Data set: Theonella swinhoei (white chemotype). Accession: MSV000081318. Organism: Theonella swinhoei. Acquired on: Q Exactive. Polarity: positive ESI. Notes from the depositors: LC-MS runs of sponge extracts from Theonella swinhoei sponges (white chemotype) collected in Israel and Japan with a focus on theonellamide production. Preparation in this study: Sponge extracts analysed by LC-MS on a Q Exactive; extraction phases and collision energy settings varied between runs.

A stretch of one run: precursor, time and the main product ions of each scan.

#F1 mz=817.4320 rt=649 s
127.098 97
232.283 24
242.160 28
252.847 34
420.225 33
421.226 33
435.243 100
448.033 26
455.184 32
458.863 27
489.035 29
531.275 56
653.256 34
773.401 35
801.410 32
803.415 36

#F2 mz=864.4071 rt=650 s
284.172 7
735.391 100
736.393 31
803.447 9
831.450 43
832.450 20
833.448 13
845.462 30
846.470 21
847.443 67
848.397 97
848.898 83
849.398 42
849.900 20
855.409 10
856.397 12
856.900 7
857.402 15

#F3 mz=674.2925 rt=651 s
119.049 4
136.076 34
147.044 100
148.048 7
165.055 12
182.081 57
183.149 4
204.066 51
239.102 16
261.086 16
293.124 14
296.125 12
307.138 5
318.110 7

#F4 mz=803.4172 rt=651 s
175.118 19
201.098 100
803.421 19

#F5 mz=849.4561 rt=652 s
70.066 9
117.964 6
121.846 5
127.098 17
131.103 4
210.053 4
229.156 5
531.277 5
787.419 5
832.449 100
833.444 80
834.440 46
835.431 10
842.398 6

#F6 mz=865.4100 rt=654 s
735.390 35
736.391 14
815.419 6
831.449 41
832.452 30
833.452 10
845.466 14
846.469 14
847.445 33
848.400 57
848.898 52
849.397 41
849.896 16
850.408 6
856.410 6
857.396 11
857.891 10
863.475 100

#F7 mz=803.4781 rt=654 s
175.119 19
201.099 100
202.102 10

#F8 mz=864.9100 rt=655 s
243.170 12
735.391 33
736.392 11
814.422 10
831.450 100
832.451 71
833.454 22
845.463 31
846.468 23
847.448 44
848.399 67
848.897 54
849.400 26
849.892 10
855.898 9
857.402 12
857.905 9
864.911 35

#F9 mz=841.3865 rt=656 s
127.098 2
270.156 1
284.170 1
684.800 1
697.804 1
699.808 2
700.299 1
815.421 2
818.875 3
832.398 2
832.880 7
833.383 4
833.880 4
834.383 13
834.614 2
834.884 9
835.382 1
841.389 100

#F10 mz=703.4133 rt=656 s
70.066 8
90.093 7
135.998 6
201.159 10
211.145 9
293.124 63
294.128 9
552.668 7
575.273 7
703.412 100

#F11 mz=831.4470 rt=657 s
70.066 5
127.098 7
266.150 2
284.172 5
337.189 2
353.191 2
434.241 17
435.244 5
461.249 3
462.244 2
479.263 5
503.264 8
530.272 16
531.277 5
548.281 9
786.425 2
814.430 2
831.447 100

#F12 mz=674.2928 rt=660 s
136.076 40
147.044 100
148.048 15
157.926 9
165.055 9
182.080 69
204.066 71
214.066 11
239.103 19
296.127 9
318.113 10
610.247 12
